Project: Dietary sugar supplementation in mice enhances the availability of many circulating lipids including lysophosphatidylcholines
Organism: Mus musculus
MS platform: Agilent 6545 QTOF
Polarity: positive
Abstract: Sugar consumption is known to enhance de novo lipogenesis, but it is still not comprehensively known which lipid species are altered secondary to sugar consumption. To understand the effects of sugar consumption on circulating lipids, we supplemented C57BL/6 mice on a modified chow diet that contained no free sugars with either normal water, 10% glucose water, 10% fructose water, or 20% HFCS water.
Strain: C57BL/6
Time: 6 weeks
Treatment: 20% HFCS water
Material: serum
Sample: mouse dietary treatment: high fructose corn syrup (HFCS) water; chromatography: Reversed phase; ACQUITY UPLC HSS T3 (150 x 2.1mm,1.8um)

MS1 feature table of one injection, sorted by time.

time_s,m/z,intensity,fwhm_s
1454,285.3,1.9e3,6
1454,150.1,1.8e3,6
1454,241.2,1.1e3,5
1454,166.2,8.9e2,6
1454,1363.2,8.3e2,5
1454,299.3,1.7e3,6
1454,173.1,1.6e3,6
1454,271.2,1.5e3,7
1454,761.7,5.4e2,8
1455,187.1,1.7e3,6
1455,288.3,1.5e3,6
1455,194.2,9.2e2,5
1455,301.3,6.0e2,6
1455,159.1,2.2e3,6
1455,860.8,7.7e2,5
1456,936.7,6.5e2,1
1456,945.9,3.8e2,3
1457,1648.4,6.5e2,2
1457,577.5,4.8e2,4
1458,922.9,1.8e3,5
1458,605.6,1.1e3,5
1458,961.9,1.1e3,4
1458,947.9,4.9e2,7
1458,603.5,4.4e2,2
1458,937.8,1.1e3,5
1458,744.6,7.0e2,2
1458,751.6,5.4e2,8
1458,886.8,3.6e2,5
1459,1368.2,2.2e3,5
1459,711.5,8.2e2,13
1459,980.9,5.5e2,5
1459,986.9,4.3e2,6
1459,956.9,2.0e3,6
1459,883.8,2.0e3,4
1459,936.8,1.6e3,5
1459,1026.9,8.4e2,5
1459,211.2,4.7e2,8
1459,1006.9,4.7e2,5
1459,765.6,4.0e2,5
1460,678.6,1.8e3,3
